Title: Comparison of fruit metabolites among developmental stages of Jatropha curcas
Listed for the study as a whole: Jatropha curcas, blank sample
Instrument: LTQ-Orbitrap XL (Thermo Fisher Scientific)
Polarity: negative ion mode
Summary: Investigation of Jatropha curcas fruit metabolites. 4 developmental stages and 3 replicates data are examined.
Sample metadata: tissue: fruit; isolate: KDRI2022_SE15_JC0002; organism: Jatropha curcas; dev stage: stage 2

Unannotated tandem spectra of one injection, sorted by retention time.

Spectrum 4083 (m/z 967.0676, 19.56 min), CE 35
(948.680, 999)
(904.947, 125)
(930.774, 49)
(922.885, 29)

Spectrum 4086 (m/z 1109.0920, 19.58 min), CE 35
(1048.725, 999)
(972.818, 435)
(934.900, 275)
(932.930, 137)
(671.016, 36)
(944.948, 22)
(990.911, 21)

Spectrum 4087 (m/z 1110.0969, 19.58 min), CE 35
(1049.767, 999)
(973.856, 439)
(935.945, 270)
(1049.046, 182)
(933.947, 127)
(935.064, 67)
(972.882, 65)
(933.065, 36)
(671.978, 28)
(991.802, 25)

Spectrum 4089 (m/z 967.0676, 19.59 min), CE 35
(948.719, 999)
(904.895, 132)
(930.703, 47)

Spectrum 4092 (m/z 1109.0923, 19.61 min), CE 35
(1048.790, 999)
(972.901, 453)
(934.873, 258)
(932.880, 131)
(670.999, 42)
(990.832, 30)
(944.855, 24)

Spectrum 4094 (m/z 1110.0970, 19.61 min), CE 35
(1049.690, 999)
(973.821, 354)
(935.950, 198)
(933.921, 97)
(935.171, 66)
(972.913, 60)
(933.113, 29)
(991.986, 24)

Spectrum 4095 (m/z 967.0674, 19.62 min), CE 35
(948.649, 999)
(904.790, 145)
(930.912, 45)
(922.933, 22)

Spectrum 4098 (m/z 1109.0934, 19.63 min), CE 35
(1048.721, 999)
(972.927, 425)
(934.927, 289)
(932.883, 142)
(972.323, 47)
(670.873, 32)
(990.827, 32)

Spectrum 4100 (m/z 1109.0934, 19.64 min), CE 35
(1049.832, 999)
(973.813, 499)
(1049.178, 353)
(935.976, 277)
(933.935, 142)
(972.987, 118)
(935.113, 86)
(933.057, 53)
(991.984, 35)
(945.823, 32)

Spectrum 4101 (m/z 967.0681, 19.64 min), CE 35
(948.722, 999)
(904.912, 107)
(930.721, 39)
(904.306, 21)

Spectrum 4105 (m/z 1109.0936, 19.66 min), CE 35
(1048.699, 999)
(972.771, 521)
(934.916, 311)
(932.832, 139)
(990.893, 47)
(671.051, 36)
(944.878, 29)

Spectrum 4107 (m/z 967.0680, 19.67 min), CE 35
(948.739, 999)
(904.910, 122)
(930.833, 42)

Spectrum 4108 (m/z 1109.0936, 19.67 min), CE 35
(1049.783, 999)
(973.886, 464)
(935.959, 261)
(1048.991, 131)
(933.844, 119)
(972.974, 84)
(935.046, 68)
(991.980, 50)
(672.028, 26)
(945.933, 24)

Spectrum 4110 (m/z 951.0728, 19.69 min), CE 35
(932.808, 999)
(301.074, 35)
(612.878, 21)

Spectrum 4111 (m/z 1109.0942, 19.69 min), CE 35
(1048.741, 999)
(972.723, 546)
(934.854, 332)
(932.947, 128)
(990.810, 66)
(670.996, 38)
(944.834, 27)

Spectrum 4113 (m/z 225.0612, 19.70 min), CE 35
(179.112, 999)
(178.489, 92)
(207.138, 36)

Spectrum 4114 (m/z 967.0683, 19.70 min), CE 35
(948.690, 999)
(904.952, 108)
(930.889, 39)

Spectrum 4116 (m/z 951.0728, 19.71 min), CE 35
(932.849, 999)
(301.056, 34)
(612.912, 22)

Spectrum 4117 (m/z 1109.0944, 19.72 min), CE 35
(1048.746, 999)
(972.926, 568)
(934.941, 336)
(932.861, 156)
(990.890, 82)
(972.299, 61)
(670.990, 35)
(946.887, 28)
(944.853, 28)

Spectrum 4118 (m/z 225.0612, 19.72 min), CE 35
(178.956, 999)

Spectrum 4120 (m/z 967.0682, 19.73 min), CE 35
(948.672, 999)
(904.791, 109)
(930.933, 29)

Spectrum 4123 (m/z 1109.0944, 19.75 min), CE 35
(1048.720, 999)
(972.822, 695)
(934.939, 343)
(932.948, 156)
(990.894, 106)
(670.986, 42)
(944.898, 38)
(946.929, 26)
(463.160, 21)

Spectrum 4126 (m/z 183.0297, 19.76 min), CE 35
(167.927, 999)
(124.083, 865)

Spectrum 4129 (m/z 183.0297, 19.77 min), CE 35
(167.930, 999)
(123.980, 884)

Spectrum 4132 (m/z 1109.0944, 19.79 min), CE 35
(1048.774, 999)
(972.769, 699)
(934.943, 320)
(932.843, 149)
(990.816, 100)
(671.100, 46)
(946.987, 35)
(944.898, 31)

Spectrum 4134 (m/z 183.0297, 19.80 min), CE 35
(167.954, 999)
(123.976, 816)

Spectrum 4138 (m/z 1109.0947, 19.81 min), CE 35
(1048.751, 999)
(972.817, 649)
(935.026, 300)
(932.857, 137)
(990.816, 97)
(670.944, 38)
(946.986, 30)
(944.875, 27)
(934.370, 24)

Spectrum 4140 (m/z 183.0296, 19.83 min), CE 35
(167.938, 999)
(123.969, 876)

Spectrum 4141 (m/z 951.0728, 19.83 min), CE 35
(932.852, 999)
(301.041, 32)
(612.901, 23)

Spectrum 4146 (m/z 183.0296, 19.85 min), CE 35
(168.013, 999)
(124.021, 900)

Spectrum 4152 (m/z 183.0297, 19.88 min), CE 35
(168.029, 999)
(123.987, 873)

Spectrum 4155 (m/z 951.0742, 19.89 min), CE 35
(932.797, 999)
(301.050, 33)
(613.020, 25)

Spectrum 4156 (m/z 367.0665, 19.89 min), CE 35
(182.992, 999)

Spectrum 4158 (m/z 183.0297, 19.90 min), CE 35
(167.945, 999)
(123.977, 911)

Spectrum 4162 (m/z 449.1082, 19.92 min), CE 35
(329.119, 999)
(358.985, 143)
(431.132, 67)
(167.149, 65)
(287.195, 35)

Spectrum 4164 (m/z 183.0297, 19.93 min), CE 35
(167.998, 999)
(123.986, 881)

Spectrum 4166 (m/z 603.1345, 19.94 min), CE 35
(305.106, 999)
(315.102, 747)
(451.044, 708)
(465.112, 331)
(269.177, 156)
(477.053, 60)
(297.174, 39)
(219.115, 34)
(585.014, 31)
(287.125, 28)

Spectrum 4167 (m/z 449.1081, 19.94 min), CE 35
(329.030, 999)
(359.037, 139)
(167.155, 74)
(431.129, 67)
(287.135, 38)
(235.105, 21)

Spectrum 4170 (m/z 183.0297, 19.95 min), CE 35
(168.023, 999)
(123.963, 811)

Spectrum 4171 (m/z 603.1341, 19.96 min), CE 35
(305.119, 999)
(315.072, 705)
(451.001, 692)
(465.049, 346)
(269.113, 144)
(477.117, 63)
(297.064, 47)
(287.174, 29)
(584.959, 26)
(219.106, 24)

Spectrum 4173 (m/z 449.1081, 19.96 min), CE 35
(329.012, 999)
(359.016, 131)
(167.048, 73)
(431.114, 60)
(287.183, 33)

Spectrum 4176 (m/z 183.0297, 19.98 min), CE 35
(168.043, 999)
(124.031, 854)

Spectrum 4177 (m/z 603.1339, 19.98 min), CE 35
(305.083, 999)
(450.994, 686)
(315.058, 680)
(465.055, 335)
(269.085, 113)
(477.111, 57)
(297.116, 39)
(287.139, 28)
(219.072, 27)
(585.091, 22)

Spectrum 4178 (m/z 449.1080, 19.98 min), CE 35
(329.039, 999)
(359.004, 141)
(167.101, 68)
(431.040, 62)
(287.246, 33)

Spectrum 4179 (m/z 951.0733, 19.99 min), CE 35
(932.849, 999)
(300.995, 32)
(613.017, 25)

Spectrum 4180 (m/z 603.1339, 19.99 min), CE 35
(305.088, 999)
(306.099, 829)
(452.059, 664)
(451.098, 601)
(315.066, 588)
(316.079, 422)
(466.044, 320)
(465.039, 176)
(269.145, 134)
(270.141, 83)

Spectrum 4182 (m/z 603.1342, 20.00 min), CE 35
(305.115, 999)
(451.046, 700)
(315.103, 679)
(465.079, 337)
(269.071, 123)
(477.110, 60)
(297.106, 44)
(219.168, 29)
(287.207, 27)
(584.968, 26)

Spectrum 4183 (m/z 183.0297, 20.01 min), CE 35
(168.000, 999)
(123.960, 825)

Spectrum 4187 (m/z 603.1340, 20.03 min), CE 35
(305.071, 999)
(450.990, 735)
(315.056, 711)
(465.125, 351)
(269.072, 129)
(477.108, 63)
(584.997, 38)
(297.002, 36)
(287.070, 32)
(219.194, 30)

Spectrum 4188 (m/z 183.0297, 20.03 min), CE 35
(167.995, 999)
(123.989, 865)
(139.108, 21)

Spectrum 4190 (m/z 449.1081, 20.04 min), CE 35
(329.036, 999)
(359.019, 133)
(167.054, 77)
(431.018, 63)
(287.129, 39)

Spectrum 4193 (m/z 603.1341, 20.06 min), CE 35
(305.124, 999)
(451.102, 725)
(315.134, 695)
(465.073, 326)
(269.137, 137)
(477.098, 64)
(585.031, 45)
(297.159, 39)
(219.195, 36)
(287.132, 30)

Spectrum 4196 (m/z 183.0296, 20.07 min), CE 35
(168.001, 999)
(123.967, 861)

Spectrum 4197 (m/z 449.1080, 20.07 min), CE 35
(328.958, 999)
(359.061, 144)
(167.086, 72)
(431.020, 69)
(287.219, 41)

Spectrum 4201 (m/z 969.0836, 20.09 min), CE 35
(950.847, 999)
(906.901, 143)
(924.735, 103)
(932.901, 69)
(816.877, 68)
(950.101, 64)
(895.013, 50)
(301.109, 48)
(851.079, 44)
(633.095, 42)

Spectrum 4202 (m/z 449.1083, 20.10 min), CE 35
(329.023, 999)
(359.025, 147)
(167.093, 75)
(431.018, 67)
(287.125, 32)

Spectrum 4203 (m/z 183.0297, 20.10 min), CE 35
(168.046, 999)
(123.993, 864)

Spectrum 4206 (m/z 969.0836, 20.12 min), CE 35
(950.919, 999)
(924.833, 221)
(950.301, 173)
(907.010, 126)
(932.827, 78)
(817.284, 65)
(889.319, 65)
(948.629, 54)
(895.014, 47)
(301.033, 39)

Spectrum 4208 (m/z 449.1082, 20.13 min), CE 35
(329.016, 999)
(359.096, 134)
(431.104, 71)
(167.059, 70)
(287.054, 40)

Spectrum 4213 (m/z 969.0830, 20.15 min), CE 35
(950.836, 999)
(924.940, 208)
(907.064, 100)
(906.102, 69)
(932.963, 66)
(816.898, 52)
(948.857, 45)
(850.825, 41)
(895.211, 41)
(832.090, 37)

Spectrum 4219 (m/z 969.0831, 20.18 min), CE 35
(950.860, 999)
(906.898, 269)
(924.897, 108)
(817.006, 46)
(807.206, 41)
(889.864, 38)
(949.091, 35)
(766.841, 34)
(922.643, 32)
(904.863, 32)

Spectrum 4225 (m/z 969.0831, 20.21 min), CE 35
(950.750, 999)
(906.781, 182)
(924.602, 96)
(609.166, 52)
(872.669, 34)
(633.119, 31)
(925.274, 30)
(755.178, 27)
(939.326, 25)
(894.568, 21)

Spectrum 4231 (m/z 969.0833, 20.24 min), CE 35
(950.751, 999)
(924.900, 161)
(932.836, 148)
(906.648, 141)
(907.319, 106)
(736.788, 53)
(816.837, 47)
(804.953, 35)
(635.158, 35)
(881.042, 26)

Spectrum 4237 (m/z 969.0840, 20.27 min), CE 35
(950.909, 999)
(950.263, 189)
(906.776, 138)
(924.876, 83)
(753.075, 64)
(905.900, 39)
(933.000, 38)
(856.926, 33)
(817.165, 31)
(862.901, 25)

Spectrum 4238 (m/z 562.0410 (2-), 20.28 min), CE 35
(459.061, 999)
(502.934, 726)
(480.972, 564)
(553.063, 231)
(494.052, 162)
(540.019, 156)
(474.962, 89)
(473.184, 85)
(472.014, 71)
(476.121, 70)

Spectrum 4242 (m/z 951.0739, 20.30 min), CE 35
(932.781, 999)
(301.061, 42)
(612.864, 28)

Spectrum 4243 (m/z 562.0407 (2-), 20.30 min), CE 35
(458.997, 999)
(481.029, 762)
(503.008, 724)
(552.866, 154)
(540.012, 121)
(445.130, 120)
(467.265, 81)
(485.065, 73)
(473.008, 69)
(544.296, 65)

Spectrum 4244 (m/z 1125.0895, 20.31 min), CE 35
(1080.756, 999)
(906.926, 429)
(1106.611, 309)
(932.884, 294)
(904.875, 235)
(944.869, 152)
(988.874, 137)
(1006.786, 108)
(1020.783, 106)
(778.964, 101)

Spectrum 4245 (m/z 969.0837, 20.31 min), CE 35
(950.753, 999)
(906.864, 238)
(924.768, 114)
(888.878, 52)
(936.918, 41)
(817.018, 35)
(932.712, 33)
(755.263, 31)
(779.723, 25)
(909.542, 24)

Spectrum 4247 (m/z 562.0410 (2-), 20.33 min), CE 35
(480.946, 999)
(502.814, 882)
(459.103, 851)
(552.891, 288)
(540.120, 207)
(494.021, 178)
(466.991, 119)
(472.110, 96)
(473.157, 96)
(548.107, 89)

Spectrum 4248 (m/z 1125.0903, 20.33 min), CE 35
(1080.656, 999)
(906.823, 599)
(1106.762, 505)
(904.927, 350)
(1020.768, 249)
(932.975, 229)
(945.044, 201)
(1062.795, 158)
(970.830, 127)
(587.111, 123)

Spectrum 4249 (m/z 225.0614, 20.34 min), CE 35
(179.054, 999)
(207.115, 24)

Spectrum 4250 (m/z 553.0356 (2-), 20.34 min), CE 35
(493.948, 999)
(484.990, 752)
(543.976, 655)
(463.074, 586)
(472.015, 485)
(465.979, 478)
(516.006, 302)
(479.974, 254)
(538.918, 176)
(458.068, 170)

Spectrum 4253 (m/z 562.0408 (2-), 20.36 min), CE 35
(502.911, 999)
(459.275, 989)
(480.890, 703)
(540.039, 277)
(553.115, 226)
(493.955, 168)
(445.198, 152)
(485.810, 115)
(545.702, 92)
(489.542, 87)

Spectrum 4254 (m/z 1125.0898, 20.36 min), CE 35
(1080.714, 999)
(906.969, 477)
(1106.615, 387)
(932.850, 371)
(944.865, 304)
(988.905, 205)
(904.858, 172)
(1088.883, 150)
(1062.922, 135)
(972.737, 120)

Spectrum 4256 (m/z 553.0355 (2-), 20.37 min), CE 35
(493.928, 999)
(543.952, 718)
(484.925, 717)
(463.090, 563)
(472.032, 520)
(466.032, 465)
(479.995, 313)
(516.040, 300)
(538.963, 165)
(458.100, 151)

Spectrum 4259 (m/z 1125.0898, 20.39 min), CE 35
(1080.857, 999)
(972.667, 370)
(1106.674, 346)
(905.074, 304)
(906.976, 271)
(944.820, 206)
(988.976, 166)
(962.888, 90)
(955.008, 80)
(1107.315, 80)

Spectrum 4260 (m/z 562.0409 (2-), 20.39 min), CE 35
(459.210, 999)
(502.977, 720)
(552.904, 543)
(480.819, 453)
(539.990, 264)
(841.007, 110)
(489.013, 100)
(904.852, 85)
(543.812, 84)
(515.933, 77)

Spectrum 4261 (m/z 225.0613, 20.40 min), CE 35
(178.949, 999)
(207.109, 26)

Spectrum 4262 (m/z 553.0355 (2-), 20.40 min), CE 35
(493.954, 999)
(484.973, 783)
(544.010, 621)
(463.121, 618)
(472.095, 576)
(466.079, 470)
(516.102, 341)
(480.051, 308)
(458.105, 203)
(538.981, 199)

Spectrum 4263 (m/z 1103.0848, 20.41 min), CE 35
(950.776, 999)
(932.878, 148)
(1084.650, 24)

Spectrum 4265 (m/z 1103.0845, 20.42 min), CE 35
(950.832, 999)
(932.873, 156)
(1084.708, 22)

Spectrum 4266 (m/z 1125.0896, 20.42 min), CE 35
(1080.896, 999)
(972.837, 504)
(906.778, 480)
(1106.786, 449)
(932.993, 397)
(904.900, 191)
(1020.836, 117)
(988.967, 111)
(948.986, 103)
(954.704, 82)

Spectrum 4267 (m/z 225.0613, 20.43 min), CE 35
(178.979, 999)
(207.050, 31)

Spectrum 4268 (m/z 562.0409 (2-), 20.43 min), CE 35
(459.102, 999)
(502.909, 720)
(552.989, 584)
(480.878, 501)
(494.138, 282)
(547.996, 194)
(543.964, 183)
(445.131, 146)
(473.130, 108)
(481.598, 93)

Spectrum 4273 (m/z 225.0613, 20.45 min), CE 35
(178.940, 999)
(207.149, 21)

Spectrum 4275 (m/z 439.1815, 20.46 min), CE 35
(393.006, 999)
(311.135, 27)

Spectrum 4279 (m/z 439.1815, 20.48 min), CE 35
(392.980, 999)
(310.996, 30)

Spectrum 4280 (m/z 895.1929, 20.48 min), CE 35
(447.101, 999)
(327.126, 154)
(357.122, 153)
(297.102, 37)
(429.220, 33)
(299.065, 23)
(285.045, 22)

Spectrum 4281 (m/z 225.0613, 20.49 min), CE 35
(179.000, 999)

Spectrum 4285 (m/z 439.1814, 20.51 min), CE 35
(392.965, 999)
(311.007, 30)
(149.006, 20)

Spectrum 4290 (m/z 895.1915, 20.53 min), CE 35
(447.145, 999)
(327.226, 152)
(357.224, 112)
(285.292, 53)
(296.873, 42)
(428.904, 25)
(284.163, 24)

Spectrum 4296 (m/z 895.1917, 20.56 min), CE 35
(447.182, 999)
(357.152, 152)
(327.090, 142)
(297.212, 38)
(876.499, 27)
(285.096, 22)

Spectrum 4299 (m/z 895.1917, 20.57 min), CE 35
(447.106, 999)
(448.147, 377)
(327.096, 149)
(357.114, 142)
(328.164, 84)
(877.081, 43)
(864.364, 40)
(835.171, 36)
(283.998, 31)
(295.166, 25)

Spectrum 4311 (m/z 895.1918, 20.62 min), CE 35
(447.086, 999)
(356.967, 129)
(327.268, 117)
(876.827, 46)
(297.170, 45)
(878.023, 35)
(429.255, 30)
(878.857, 23)
(876.154, 22)
(805.346, 21)

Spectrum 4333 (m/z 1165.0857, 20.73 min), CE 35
(1146.774, 999)
(948.845, 811)
(1013.083, 538)
(933.017, 536)
(930.723, 531)
(1102.555, 528)
(1134.094, 506)
(1120.431, 442)
(1076.746, 406)
(1014.199, 396)

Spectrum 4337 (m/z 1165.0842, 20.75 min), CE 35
(1142.546, 999)
(1120.643, 973)
(948.827, 390)
(1098.929, 297)
(1138.795, 233)
(1146.860, 222)
(1143.587, 215)
(1102.312, 209)
(444.919, 183)
(1070.948, 177)

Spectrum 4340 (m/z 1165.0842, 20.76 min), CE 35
(949.827, 999)
(1142.894, 947)
(1103.365, 888)
(1143.750, 843)
(1134.260, 507)
(1146.947, 369)
(1147.927, 324)
(950.881, 290)
(1006.148, 285)
(1104.120, 257)

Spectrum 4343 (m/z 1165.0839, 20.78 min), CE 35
(1142.976, 999)
(1142.320, 630)
(1133.983, 188)
(930.728, 151)
(998.534, 118)
(1102.963, 100)
(1111.974, 95)
(1120.167, 90)
(950.711, 88)
(470.898, 81)

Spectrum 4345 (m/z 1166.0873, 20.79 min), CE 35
(1143.213, 999)
(1102.553, 537)
(948.691, 499)
(949.802, 380)
(1103.477, 341)
(1147.213, 168)
(1120.722, 143)
(1121.824, 116)
(930.642, 114)
(1077.926, 104)
